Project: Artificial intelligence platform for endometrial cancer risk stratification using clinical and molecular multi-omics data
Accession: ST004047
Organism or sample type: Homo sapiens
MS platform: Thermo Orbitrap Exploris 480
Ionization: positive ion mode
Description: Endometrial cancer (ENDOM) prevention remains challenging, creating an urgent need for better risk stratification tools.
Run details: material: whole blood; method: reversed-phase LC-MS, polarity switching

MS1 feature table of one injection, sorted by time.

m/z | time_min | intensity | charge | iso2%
457.368 | 8.89 | 1.4e6 | - | -
562.298 | 8.89 | 1.1e6 | - | -
143.154 | 8.89 | 1.0e6 | - | -
458.371 | 8.89 | 8.3e5 | - | -
427.357 | 8.89 | 6.5e5 | - | -
317.247 | 8.89 | 5.0e5 | - | -
125.000 | 8.90 | 1.4e6 | - | -
600.402 | 8.90 | 1.1e6 | - | -
407.352 | 8.90 | 1.1e6 | - | -
1046.722 | 8.90 | 9.2e5 | - | -
226.120 | 8.90 | 7.0e5 | - | -
104.135 | 8.90 | 6.4e5 | - | -
165.091 | 8.90 | 6.1e5 | - | -
73.084 | 8.90 | 5.4e5 | - | -
1019.702 | 8.91 | 4.9e6 | 1 | -
1031.740 | 8.91 | 1.3e6 | - | -
80.050 | 8.91 | 1.3e6 | - | -
765.539 | 8.91 | 7.3e5 | - | -
523.420 | 8.92 | 2.7e6 | - | -
818.619 | 8.92 | 2.0e6 | - | -
545.401 | 8.92 | 1.9e6 | - | -
496.376 | 8.92 | 1.3e6 | - | -
548.361 | 8.92 | 7.6e5 | - | -
264.273 | 8.92 | 5.4e5 | - | -
721.549 | 8.92 | 4.9e5 | - | -
84.081 | 8.93 | 3.2e6 | - | -
512.352 | 8.93 | 3.1e6 | - | -
391.357 | 8.93 | 8.4e5 | - | -
190.126 | 8.93 | 7.9e5 | - | -
585.270 | 8.94 | 3.9e6 | - | -
519.404 | 8.94 | 3.6e6 | 1 | -
473.362 | 8.94 | 2.9e6 | - | -
495.266 | 8.94 | 2.1e6 | - | -
537.414 | 8.94 | 1.0e6 | - | -
73.829 | 8.94 | 1.0e6 | - | -
583.508 | 8.94 | 7.6e5 | - | -
583.255 | 8.94 | 7.0e5 | - | -
417.336 | 8.94 | 5.2e5 | - | -
579.292 | 8.95 | 5.3e6 | - | -
750.558 | 8.95 | 5.0e6 | 1 | 21
337.274 | 8.95 | 3.4e6 | - | -
551.328 | 8.95 | 2.9e6 | 1 | -
685.435 | 8.95 | 2.7e6 | 1 | -
494.360 | 8.95 | 2.5e6 | - | -
73.718 | 8.95 | 2.2e6 | - | -
503.409 | 8.95 | 2.2e6 | - | -
493.389 | 8.95 | 2.0e6 | - | -
774.593 | 8.95 | 2.0e6 | - | -
517.388 | 8.95 | 1.7e6 | - | -
84.286 | 8.95 | 1.6e6 | - | -
269.227 | 8.95 | 1.4e6 | - | -
145.133 | 8.95 | 1.2e6 | - | -
476.381 | 8.95 | 9.9e5 | - | -
132.145 | 8.95 | 8.8e5 | - | -
84.397 | 8.95 | 7.5e5 | - | -
479.394 | 8.96 | 2.9e6 | - | -
501.375 | 8.96 | 2.5e6 | - | -
355.069 | 8.96 | 1.6e6 | - | -
779.555 | 8.96 | 9.1e5 | - | -
795.587 | 8.98 | 3.3e6 | - | -
730.567 | 8.99 | 2.6e6 | 1 | -
118.086 | 8.99 | 9.1e5 | - | -
562.327 | 9.00 | 5.8e6 | 1 | -
808.586 | 9.00 | 4.3e6 | - | -
525.415 | 9.00 | 2.8e6 | - | -
116.639 | 9.00 | 2.8e6 | - | -
131.094 | 9.00 | 1.9e6 | - | -
105.110 | 9.00 | 1.2e6 | - | -
258.110 | 9.00 | 9.6e5 | - | -
1069.717 | 9.01 | 2.2e6 | 1 | -
627.470 | 9.01 | 2.1e6 | - | -
382.440 | 9.01 | 1.3e6 | - | -
582.424 | 9.02 | 6.2e6 | 1 | -
435.367 | 9.02 | 3.9e6 | 1 | -
686.540 | 9.02 | 3.5e6 | - | -
457.350 | 9.02 | 2.5e6 | - | -
610.184 | 9.02 | 1.0e6 | - | -
796.590 | 9.02 | 9.7e5 | - | -
611.184 | 9.02 | 7.9e5 | - | -
102.133 | 9.02 | 7.5e5 | - | -
794.584 | 9.03 | 5.4e6 | - | -
1045.719 | 9.03 | 2.5e6 | - | -
256.264 | 9.04 | 3.4e6 | - | -
752.563 | 9.04 | 7.0e5 | - | -
750.558 | 9.06 | 4.5e6 | - | -
408.368 | 9.06 | 4.4e6 | 1 | -
413.323 | 9.06 | 2.9e6 | 1 | -
642.515 | 9.06 | 2.4e6 | 1 | -
764.536 | 9.06 | 2.3e6 | 1 | -
685.435 | 9.06 | 1.7e6 | - | -
1005.687 | 9.06 | 1.6e6 | - | -
73.718 | 9.06 | 1.2e6 | - | -
495.265 | 9.06 | 9.9e5 | - | -
572.369 | 9.06 | 6.6e5 | - | -
80.168 | 9.06 | 6.3e5 | - | -
701.409 | 9.06 | 4.5e5 | - | -
607.391 | 9.07 | 4.1e6 | - | -
464.313 | 9.07 | 2.6e6 | - | -
459.250 | 9.07 | 2.1e6 | - | -
487.279 | 9.07 | 1.8e6 | 1 | -
